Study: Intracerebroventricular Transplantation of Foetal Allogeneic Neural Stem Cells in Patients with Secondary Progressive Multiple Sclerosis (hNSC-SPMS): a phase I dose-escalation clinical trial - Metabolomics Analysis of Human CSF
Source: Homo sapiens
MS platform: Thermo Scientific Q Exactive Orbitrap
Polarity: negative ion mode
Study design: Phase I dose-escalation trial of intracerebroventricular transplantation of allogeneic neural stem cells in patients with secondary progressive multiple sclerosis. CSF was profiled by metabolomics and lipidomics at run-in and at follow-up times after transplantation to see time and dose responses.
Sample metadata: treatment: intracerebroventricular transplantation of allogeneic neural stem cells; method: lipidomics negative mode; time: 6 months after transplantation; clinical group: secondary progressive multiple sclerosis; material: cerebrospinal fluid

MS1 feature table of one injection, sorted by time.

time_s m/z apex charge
93 261.136 1.7e4 -
93 163.060 1.1e4 -
93 179.101 9.0e3 -
93 185.129 9.0e3 -
94 222.937 3.0e4 -
94 237.124 2.3e4 -
94 244.155 1.5e4 -
94 195.077 1.2e4 -
94 271.166 9.5e3 -
94 211.133 3.5e4 -
94 262.120 1.2e4 -
94 376.025 1.1e4 -
94 276.136 7.7e3 -
94 360.047 2.8e4 -
94 201.061 2.6e4 -
94 376.988 1.8e4 -
94 302.006 1.5e4 -
94 282.146 1.0e4 -
95 361.045 1.7e4 -
95 478.253 1.5e4 -
95 144.056 1.4e4 -
95 271.941 1.2e4 -
95 229.156 7.8e3 -
95 237.992 1.4e4 -
95 160.934 1.3e4 -
95 466.112 1.0e4 -
95 215.129 1.0e4 -
96 226.007 5.6e4 -
96 239.445 4.9e4 -
96 161.045 4.8e4 -
96 201.322 1.3e4 -
96 746.138 1.0e4 -
96 135.044 9.5e3 -
96 316.979 9.0e3 -
96 212.104 2.5e4 -
96 341.208 1.3e4 -
96 240.135 1.2e4 -
96 334.977 1.1e4 -
96 206.118 9.8e3 -
96 239.201 9.0e3 -
97 156.980 8.4e3 -
97 257.187 8.0e3 -
97 146.024 7.8e3 -
97 137.071 9.2e4 -
97 238.678 1.8e4 -
97 228.966 1.3e4 -
97 252.172 9.1e3 -
97 189.979 9.0e3 -
97 182.101 8.9e3 -
97 202.144 8.7e3 -
97 184.117 7.4e3 -
98 169.016 1.2e4 -
98 239.164 1.1e4 -
98 500.091 8.0e3 -
98 192.981 9.5e3 -
98 307.192 5.8e4 -
99 311.063 1.1e4 -
99 160.097 9.5e3 -
99 204.904 9.2e3 -
99 290.152 7.7e3 -
100 345.069 1.5e4 -
100 257.240 1.4e4 -
100 327.193 1.4e4 -
100 198.076 1.1e4 -
100 278.188 1.0e4 -
100 267.135 1.8e4 -
100 335.975 1.7e4 -
100 194.082 1.3e4 -
100 571.111 1.2e4 -
100 159.055 1.1e4 -
100 163.060 1.1e4 -
100 261.146 1.1e4 -
100 287.994 9.2e3 -
100 389.291 7.2e3 -
101 287.152 1.3e4 -
101 176.980 1.2e4 -
101 296.162 1.2e4 -
101 250.145 1.1e4 -
101 149.060 1.0e4 -
101 477.072 1.0e4 -
101 139.075 8.0e3 -
101 138.074 6.8e3 -
101 395.069 9.1e4 -
101 301.041 6.8e4 -
101 135.047 6.5e4 -
101 159.944 6.3e4 -
101 173.024 5.2e4 -
101 396.069 4.6e4 -
101 333.049 4.6e4 -
101 179.904 4.5e4 -
101 349.056 3.6e4 -
101 367.213 3.3e4 -
101 397.066 3.2e4 -
101 430.017 2.7e4 1
101 351.052 1.6e4 -
101 158.857 1.2e4 -
101 252.161 1.2e4 -
101 178.502 9.3e3 -
101 295.166 8.8e3 -
101 317.072 7.3e4 -
